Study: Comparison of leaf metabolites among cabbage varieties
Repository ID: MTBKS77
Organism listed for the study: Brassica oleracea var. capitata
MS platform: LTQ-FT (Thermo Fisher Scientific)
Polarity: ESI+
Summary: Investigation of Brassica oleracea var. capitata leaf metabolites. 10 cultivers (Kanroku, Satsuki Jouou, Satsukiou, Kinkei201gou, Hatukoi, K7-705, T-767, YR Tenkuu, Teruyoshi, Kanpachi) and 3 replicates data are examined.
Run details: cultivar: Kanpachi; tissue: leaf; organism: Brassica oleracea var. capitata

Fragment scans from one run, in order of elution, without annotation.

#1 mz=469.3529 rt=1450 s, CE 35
M/Z        int
=====================
340.2184   100
403.9193   65
451.2928   56
339.3950   48
409.4555   33
432.0165   32
307.2573   28
161.1270   27
291.2042   26
416.1202   25
393.7310   24
236.8791   23
391.2369   22
405.0443   20
466.5703   20
440.2125   16
423.2213   14
424.3654   14

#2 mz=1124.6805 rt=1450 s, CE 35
M/Z        int
=====================
1066.6022  100
1065.6431  97
1106.6183  25
1105.6431  22
994.5616   8
995.5751   6
1038.7482  4
1095.6360  3
1096.7217  3
1037.6250  3
863.4652   3
864.5391   2
898.7002   2
1067.5546  2
1061.7161  1
899.6259   1
949.7151   1

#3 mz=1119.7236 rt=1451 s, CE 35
M/Z        int
=====================
955.8623   100
1055.0118  95
777.1627   66
1076.4342  66
1101.1533  63
990.2476   53
957.6777   45
902.3551   32
982.4780   30
828.2283   28
1008.5391  27
939.3278   12
1057.3501  11
1055.6631  9

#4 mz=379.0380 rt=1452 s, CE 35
M/Z        int
=====================
310.9977   100
310.0707   36

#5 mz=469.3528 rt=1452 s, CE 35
M/Z        int
=====================
340.1905   100
451.3927   94
189.1953   69
437.4972   61
436.5002   59
376.3785   58
306.9990   42
298.3260   39
309.9043   34
414.2654   31
413.2423   28
453.4365   28
401.2368   26
455.1739   25
452.4240   24
389.0111   21
341.0935   20
279.1067   19

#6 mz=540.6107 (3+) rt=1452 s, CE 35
M/Z        int
=====================
506.0580   100
586.5234   67
377.2599   56
310.0475   56
477.9655   54
460.7629   45
779.6729   39
233.3891   38
307.9808   30
490.9542   29
202.4246   28
868.5745   28
385.3370   27
458.1224   24
1037.5818  22
413.0478   18
1221.7797  15
360.0724   15

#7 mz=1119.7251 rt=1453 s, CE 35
M/Z        int
=====================
1101.9751  100
1044.3923  34
1065.0891  32
956.1008   28
957.2584   27
1086.9949  26
1091.8411  15
1053.3179  15
1006.4683  14
781.9752   12
409.1623   11
894.9730   10
819.3584   10
1055.1287  7
985.7317   7
795.4185   6
828.0066   6

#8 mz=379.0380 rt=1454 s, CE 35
M/Z        int
=====================
310.9533   100
309.9744   36

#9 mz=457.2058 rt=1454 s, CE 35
M/Z        int
=====================
438.9227   100
191.1452   36
420.9395   23
208.9058   14
402.9476   3
377.2186   2
395.0098   2
336.8342   1
335.0996   1

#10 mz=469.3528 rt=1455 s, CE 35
M/Z        int
=====================
339.6578   100
451.1190   91
340.2742   63
389.0801   42
413.0537   33
348.1384   30
188.9325   30
430.2919   28
442.2056   21
174.8161   20
446.8744   17
281.9718   16
306.9900   15
340.9246   15
322.3188   14
337.3452   13
355.1209   13
423.6867   13

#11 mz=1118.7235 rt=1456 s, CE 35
M/Z        int
=====================
1010.0306  100
956.2155   50
1009.3457  43
781.3962   38
1006.5759  35
937.9202   32
662.2927   28
763.1561   25
682.6345   22
1100.4675  21
989.1548   20
1084.2258  18
762.1046   17
603.1705   13
433.2138   13

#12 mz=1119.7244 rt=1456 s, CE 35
M/Z        int
=====================
1001.1329  100
811.0463   57
838.4557   47
939.1719   35
891.0170   31
788.1099   31
1055.3984  29
722.3453   23
828.4417   20
917.1176   16
990.1436   14
957.3177   12
535.4892   11
1101.4756  9

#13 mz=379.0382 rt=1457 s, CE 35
M/Z        int
=====================
311.0464   100
310.1132   40

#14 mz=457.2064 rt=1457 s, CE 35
M/Z        int
=====================
438.8650   100
191.0860   37
421.0202   28
209.0229   18
249.1441   3
402.8732   3
395.0339   2
448.0255   2
327.2873   2
411.0907   1
360.3181   1
231.0508   1
439.6879   1
326.0894   1

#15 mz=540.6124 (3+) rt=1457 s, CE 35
M/Z        int
=====================
523.1909   100
191.1032   62
349.1772   56
245.1407   48
531.8834   39
393.0226   38
463.6511   36
626.1042   35
273.9232   34
308.2194   30
504.1516   24
736.5710   22
476.4604   22
468.1304   22
461.4250   20
1151.5854  20
490.9658   20
484.2006   19

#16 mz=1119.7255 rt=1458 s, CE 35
M/Z        int
=====================
1061.6212  100
489.0061   67
1064.9731  64
1021.4401  64
930.8669   52
1087.3215  48
963.0533   42
1075.7308  40
964.4749   37
872.0682   35
404.0211   34
1083.1588  30
956.0135   30
957.1250   19

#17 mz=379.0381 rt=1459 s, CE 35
M/Z        int
=====================
310.9793   100
309.9967   32

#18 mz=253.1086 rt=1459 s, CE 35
M/Z        int
=====================
170.1464   100
184.1910   7
167.1892   7
244.7459   7
171.2018   6
195.0395   3
153.0889   3
211.9636   1

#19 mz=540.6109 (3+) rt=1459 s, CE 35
M/Z        int
=====================
736.4666   100
523.1727   58
404.9799   50
497.7435   47
301.2965   40
522.0124   38
342.4462   36
181.1797   36
517.5292   28
469.6483   26
233.2471   24
191.2160   23
813.3447   23
377.2079   22
587.6299   22
567.1072   21
357.1774   20
812.5114   18

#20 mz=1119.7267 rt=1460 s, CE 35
M/Z        int
=====================
856.9009   100
957.0513   82
1080.8267  76
913.3385   55
1101.6709  47
705.5448   44
777.7291   30
925.1062   28
1004.2975  17
987.9034   15
668.4926   9

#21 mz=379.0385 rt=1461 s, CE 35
M/Z        int
=====================
310.9587   100
310.0533   36

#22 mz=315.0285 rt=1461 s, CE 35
M/Z        int
=====================
130.0853   100

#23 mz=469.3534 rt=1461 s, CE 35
M/Z        int
=====================
436.2198   100
340.0578   71
378.6951   70
411.6502   67
451.0267   57
433.3094   53
408.7574   52
250.9039   47
427.7451   47
322.0998   40
451.8506   40
345.3335   34
417.3058   33
377.2664   32
437.7908   32
440.8133   32
439.3395   32
224.1951   28

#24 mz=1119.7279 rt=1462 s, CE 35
M/Z        int
=====================
830.0739   100
751.5880   80
990.3871   68
1054.9702  66
682.0461   62
1067.4421  60
1074.2913  53
796.4780   50
1101.4854  49
1091.5122  40
485.2379   38
377.9899   38
863.0479   32
605.2742   27
1032.3464  24
828.4796   21
972.5741   21
1024.8160  19

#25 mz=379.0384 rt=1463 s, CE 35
M/Z        int
=====================
310.9720   100
309.9745   30

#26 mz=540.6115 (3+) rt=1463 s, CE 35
M/Z        int
=====================
736.4516   100
510.1002   47
494.1199   39
567.6526   34
522.2354   32
336.1368   30
450.9025   28
507.4327   26
440.3121   19
376.7643   15
585.4266   15
490.1096   14
868.3134   13
361.3743   12
523.1307   11
495.4571   10
743.5711   10
364.5660   9

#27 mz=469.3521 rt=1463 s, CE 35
M/Z        int
=====================
451.1231   100
460.2737   70
404.7731   38
432.9148   33
419.5125   32
339.0901   29
340.2260   28
395.1910   27
451.9843   27
357.4227   26
459.1407   25
372.4571   25
279.1291   25
307.3395   22
438.2764   20
276.9707   19
441.1489   19
422.6987   17

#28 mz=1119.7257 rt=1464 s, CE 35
M/Z        int
=====================
1087.1283  100
811.3606   76
829.7384   56
962.5699   56
1101.5127  47
888.0719   36
682.5137   32
833.4976   31
921.5016   30
1039.0165  26
571.0056   22
939.2178   19
340.3148   10

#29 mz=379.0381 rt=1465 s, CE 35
M/Z        int
=====================
310.9822   100
309.9973   31

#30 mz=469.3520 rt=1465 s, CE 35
M/Z        int
=====================
340.0872   100
314.7534   51
451.5171   26
310.8922   26
452.2614   26
415.4283   20
281.0559   18
423.0105   17
343.2388   16
388.9662   16
436.4052   16
255.1120   16
421.1471   11
375.9944   11
152.9518   10
282.0146   9
186.8994   8
454.3210   8

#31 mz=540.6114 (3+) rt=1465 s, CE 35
M/Z        int
=====================
374.1676   100
523.0664   86
439.7766   78
848.9063   63
504.3931   62
481.7400   54
451.2626   52
349.2344   49
308.2406   49
476.8290   48
409.2369   46
524.2928   43
507.8522   41
378.2552   41
327.3673   38
362.8033   33
736.5519   28
576.8951   27

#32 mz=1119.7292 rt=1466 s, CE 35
M/Z        int
=====================
1098.8818  100
966.7045   72
1082.9639  21
1087.0912  19
1101.3376  18
879.9242   13
838.8578   11
921.4922   9
856.4805   8
947.5652   7
848.0557   7
1078.0417  6
526.3195   5
990.5277   5
392.4415   4
828.5891   4
632.4839   3

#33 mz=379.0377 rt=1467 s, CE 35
M/Z        int
=====================
310.9623   100
309.9921   30

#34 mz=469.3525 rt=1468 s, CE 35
M/Z        int
=====================
451.1123   100
282.1056   97
420.1052   95
423.1293   60
413.1600   58
395.3057   47
453.0764   43
353.1031   40
388.3709   40
340.0631   39
271.1928   39
405.3852   36
213.2617   30
377.1506   29
406.1709   22
302.3606   22
411.2742   22
438.9250   20

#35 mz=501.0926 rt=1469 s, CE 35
M/Z        int
=====================
372.0247   100
243.0385   7
426.0268   5
297.0473   1

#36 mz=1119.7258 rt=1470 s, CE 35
M/Z        int
=====================
512.4283   100
1083.1838  83
596.0061   64
1101.4526  53
759.1169   53
755.4286   51
889.4619   40
1011.2490  38
984.9250   37
960.2706   34
1065.1735  34
946.0405   32
957.3741   31
1026.2334  30
938.6283   24
330.1993   21
1072.6426  18
909.9198   16

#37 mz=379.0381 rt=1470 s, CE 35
M/Z        int
=====================
310.9705   100
309.9834   29

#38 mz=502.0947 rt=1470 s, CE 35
M/Z        int
=====================
373.0245   100
372.0071   74
242.9713   8
427.0775   6
244.0399   4
297.0876   2
426.2593   1

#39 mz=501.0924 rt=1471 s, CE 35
M/Z        int
=====================
372.0060   100
242.9959   7
426.0957   4
297.0463   2

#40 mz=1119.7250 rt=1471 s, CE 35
M/Z        int
=====================
1101.3893  100
1083.4265  96
777.2952   74
945.4303   60
760.4351   60
823.0966   57
794.1715   52
910.6284   44
1005.7402  44
984.2516   44
892.6355   39
888.2566   35
810.0654   35
1064.2063  30

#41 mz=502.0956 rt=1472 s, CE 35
M/Z        int
=====================
373.1001   100
371.9983   70
243.0556   8
427.0415   8
244.0703   5
297.0096   3
426.0640   1
484.0653   1
298.0927   1

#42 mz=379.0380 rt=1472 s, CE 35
M/Z        int
=====================
310.9925   100
309.9867   31

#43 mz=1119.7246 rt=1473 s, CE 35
M/Z        int
=====================
1101.2878  100
1088.2429  55
1001.8912  42
985.0690   22
1082.9156  15
715.2227   14
1065.7810  10
925.2349   9
854.1318   6

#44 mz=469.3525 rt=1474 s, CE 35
M/Z        int
=====================
340.1528   100
450.9345   80
282.2482   50
423.1669   48
369.2399   38
330.7521   34
389.0252   30
371.1010   23
413.1765   22
425.2149   22
292.0525   22
417.3862   22
452.6920   20
304.2113   20
395.1198   18
423.8204   18
310.9756   17
396.4189   17

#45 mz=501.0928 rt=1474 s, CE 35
M/Z        int
=====================
371.9938   100
243.1149   7
426.0948   4
297.0487   2

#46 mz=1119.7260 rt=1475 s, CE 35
M/Z        int
=====================
888.0981   100
649.9578   66
1101.5099  64
895.5812   56
1058.2239  53
521.8938   40
1053.4424  32
830.5370   22
823.0327   16
1025.5083  15
608.8739   15
950.9412   11

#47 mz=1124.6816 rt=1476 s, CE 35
M/Z        int
=====================
1065.6909  100
1066.6494  84
1105.6765  22
1106.6730  22
995.6489   7
994.6710   7
1037.7183  4
1038.6755  4
1095.6646  4
1096.7592  3
863.4995   3
864.5239   2
898.5305   2
1062.7261  1
899.5370   1
948.6329   1
1067.5667  1
881.5803   1

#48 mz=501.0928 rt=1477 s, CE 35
M/Z        int
=====================
372.0323   100
242.9574   7
426.0786   5
297.0806   2

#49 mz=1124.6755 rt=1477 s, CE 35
M/Z        int
=====================
1066.6165  100
1065.6118  88
1105.7092  22
1106.6117  22
994.5253   7
995.5803   7
1038.5967  3
1037.6346  3
1095.6832  3
1096.6680  3
863.5950   3
949.5587   2
864.4919   1
1061.7162  1
898.6254   1
899.6064   1
1062.7585  1
948.5571   1

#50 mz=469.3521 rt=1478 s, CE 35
M/Z        int
=====================
451.1096   100
339.2015   59
340.1322   48
380.4519   35
439.2958   29
367.2211   26
362.2812   26
423.0010   25
432.9821   24
464.8543   20
237.7917   20
249.2140   18
409.2253   16
412.9163   16
246.8932   15
428.2469   15
397.1061   14
353.2092   13

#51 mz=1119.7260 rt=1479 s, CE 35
M/Z        int
=====================
1101.4287  100
985.4253   59
799.5018   20
590.2295   20
945.2628   15
903.0929   7
939.5192   7
955.1909   7
1083.3550  5

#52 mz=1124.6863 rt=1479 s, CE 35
M/Z        int
=====================
1066.5997  100
1065.6252  59
1106.6453  26
1105.5968  14
995.6484   8
994.5181   5
1096.6926  4
1038.7493  4
864.4645   3
1037.7200  2
1067.5645  2
863.4100   2
1062.6898  2
1095.6556  2
898.6862   1
1061.6689  1
899.6420   1
949.6199   1

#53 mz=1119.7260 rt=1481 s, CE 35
M/Z        int
=====================
939.2957   100
1055.5267  69
960.3083   36
1065.3059  34
985.5304   24
877.1715   20
756.3287   19
650.7941   18
910.2332   16
1100.9331  14
1042.3090  13
785.0999   13
1102.0663  12
726.2251   11
1008.9630  7
828.3018   7

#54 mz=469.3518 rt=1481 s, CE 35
M/Z        int
=====================
340.0848   100
388.9348   43
454.1093   34
337.0292   32
437.9034   31
413.0339   30
339.2010   27
423.3091   22
255.1960   20
439.0982   19
292.1439   18
395.3499   18
428.1034   17
265.1177   16
227.1443   16
436.0768   15
323.8604   15
452.1259   15

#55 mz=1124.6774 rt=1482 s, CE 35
M/Z        int
=====================
1066.6393  100
1065.6499  72
1106.6384  28
1105.6334  17
995.5867   7
994.4902   5
1038.5677  4
1096.7274  4
1037.6528  3
1095.5952  2
864.5665   2
898.4985   2
1067.6621  2
899.5109   2
863.5546   1
949.5409   1
1062.7573  1
948.5013   1

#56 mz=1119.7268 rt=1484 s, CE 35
M/Z        int
=====================
929.4348   100
1041.4531  75
1055.8486  66
1101.1837  52
957.0312   44
673.2933   43
1091.9481  39
956.1061   37
372.1397   33
939.3879   32
428.2603   30
1082.9714  26
985.1794   25
631.5998   23
767.9459   22
1025.1467  20
568.2634   15
809.0403   15

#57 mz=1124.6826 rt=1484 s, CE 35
M/Z        int
=====================
1066.5994  100
1065.6199  66
1106.6348  22
1105.7263  16
994.5603   6
995.5769   5
1038.6493  4
1096.7174  4
1095.6782  3
864.5166   2
1037.6196  2
1067.6942  1
1062.7632  1
863.4642   1
898.5775   1
899.5621   1
948.6257   1
949.7518   1

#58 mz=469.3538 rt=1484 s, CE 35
M/Z        int
=====================
451.1427   100
452.0393   40
433.1216   25
423.2122   17
421.1947   17
195.2347   16
323.0548   14
339.1770   14
340.2041   12
356.8526   11
324.1825   11
427.8543   10
298.1586   8
234.0533   8
307.1366   7
166.1874   7
428.4571   7
408.9836   6

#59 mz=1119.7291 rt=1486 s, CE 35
M/Z        int
=====================
1101.3363  100
957.4825   59
1029.3131  53
775.0530   36
990.6788   30
1083.4095  30
797.2385   24
903.4448   21
911.2053   19
973.3660   18
946.4802   18
681.2763   16
730.1519   16
551.8148   15
596.0740   14
828.4219   13
971.3035   13
938.1019   12

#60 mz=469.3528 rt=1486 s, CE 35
M/Z        int
=====================
451.3722   100
340.0503   77
409.2816   62
452.2145   43
353.6957   43
433.1335   38
356.9282   33
450.7545   29
453.9859   29
426.1335   26
434.3853   25
247.1768   22
211.2129   21
459.9256   18
322.9563   18
392.0563   17
388.1794   17
333.8934   17

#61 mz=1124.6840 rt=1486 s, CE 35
M/Z        int
=====================
1066.6593  100
1065.6627  82
1106.6439  24
1105.6490  18
994.6400   7
995.6422   7
1096.7799  4
1038.6428  4
1095.6758  3
864.4969   2
1037.7279  2
863.4972   2
1062.7869  2
1067.5774  2
899.5419   2
898.5448   1
881.4241   1
948.6971   1

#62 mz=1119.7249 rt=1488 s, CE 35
M/Z        int
=====================
1083.1434  100
877.9689   87
837.2634   82
1101.2976  80
795.3761   62
824.5626   39
1091.7441  32
962.5428   29
1055.5077  15

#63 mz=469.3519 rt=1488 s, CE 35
M/Z        int
=====================
451.4203   100
394.2585   61
459.7032   39
305.9716   35
432.3878   35
393.1564   31
412.2497   28
353.1791   27
455.2289   26
407.4173   24
419.8586   22
452.1151   21
340.0183   21
427.1809   18
396.3397   18
354.2770   16
453.3396   16
339.1304   16

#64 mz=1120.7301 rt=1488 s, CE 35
M/Z        int
=====================
990.0950   100
778.1459   79
1077.4397  46
1066.2738  46
837.8179   45
1007.9329  40
912.8374   32
977.4655   27
971.7101   25
948.8474   23
1049.8580  23
645.5965   23
890.0042   21
765.7955   20
651.7291   20
857.8054   19
796.2400   19
461.3410   18

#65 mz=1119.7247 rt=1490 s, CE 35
M/Z        int
=====================
957.1483   100
1069.5159  84
921.2988   71
486.3746   59
1008.2148  47
613.5168   46
867.4849   39
1101.3341  35
526.2328   35
956.3605   31
827.7192   31
741.7313   28
383.3736   27
1043.9867  11

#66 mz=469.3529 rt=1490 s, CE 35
M/Z        int
=====================
450.9435   100
352.1906   48
423.0157   34
453.8351   29
459.4549   26
451.9457   24
395.3592   23
275.0751   20
373.9583   19
376.2770   19
440.8880   18
340.0258   16
357.1757   16
335.8654   15
442.0995   12
410.9122   11
274.2104   11
389.1197   10

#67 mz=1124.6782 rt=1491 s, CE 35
M/Z        int
=====================
1066.6226  100
1065.6255  52
1106.6439  22
1105.7526  12
995.5630   6
994.5924   4
1038.6603  4
1096.7174  2
1037.6149  2
864.5692   2
1095.7139  2
899.4940   2
863.5294   1
1062.7933  1
948.6925   1
967.6626   1

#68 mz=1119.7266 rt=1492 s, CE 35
M/Z        int
=====================
1101.3666  100
938.9249   98
957.1071   76
877.4788   53
785.2688   51
981.8254   47
804.7739   43
764.0859   38
733.0461   29
1091.9226  28
680.6001   24
808.9222   22
1087.3628  22
789.6108   20
972.0326   18
923.1393   17
1053.4142  16
920.5275   15

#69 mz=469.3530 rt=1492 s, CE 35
M/Z        int
=====================
451.0689   100
425.4236   39
352.3141   30
409.3632   29
367.0865   28
451.8623   23
340.0573   18
259.2783   18
301.2300   16
231.0691   16
440.0308   16
285.3118   14
395.8478   13
365.4485   13
388.0593   12
232.9414   12
338.1378   11
355.9609   10

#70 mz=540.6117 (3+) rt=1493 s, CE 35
M/Z        int
=====================
491.1374   100
736.3331   41
511.4572   25
809.3906   22
446.3661   21
350.2415   19
379.1656   18
404.2144   17
423.4497   16
522.9044   15
290.3005   13
416.7507   12
525.1707   12
512.1957   12
327.5624   7
522.2045   7
285.1577   6
499.0590   5

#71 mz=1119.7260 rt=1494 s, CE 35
M/Z        int
=====================
956.7203   100
1087.6055  82
894.3291   58
1089.1204  56
895.3021   43
794.6385   36
699.6843   34
907.3850   29
1069.7185  25
887.0955   22
957.3820   13
1014.8650  6

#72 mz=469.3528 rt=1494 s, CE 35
M/Z        int
=====================
453.9252   100
451.1870   99
389.9902   43
422.9740   37
397.1480   32
383.3192   31
388.3448   28
202.1221   27
322.9295   25
433.2986   24
340.2130   24
348.9922   24
381.1865   21
353.2495   18
380.1028   18
222.7816   18
398.1743   18
429.7433   17

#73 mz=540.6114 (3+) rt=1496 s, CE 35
M/Z        int
=====================
736.3487   100
402.5547   75
518.7628   70
435.2793   66
456.2338   45
870.7675   36
243.0117   34
582.8228   28
369.9793   21
522.3192   21
506.7975   18
202.2030   13
339.0259   12

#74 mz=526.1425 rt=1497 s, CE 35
M/Z        int
=====================
160.1126   100
379.0079   4
396.9618   3
495.0475   3
307.1306   3
221.0918   3
451.2198   2
333.1460   1
348.0294   1
191.2276   1
367.1650   1
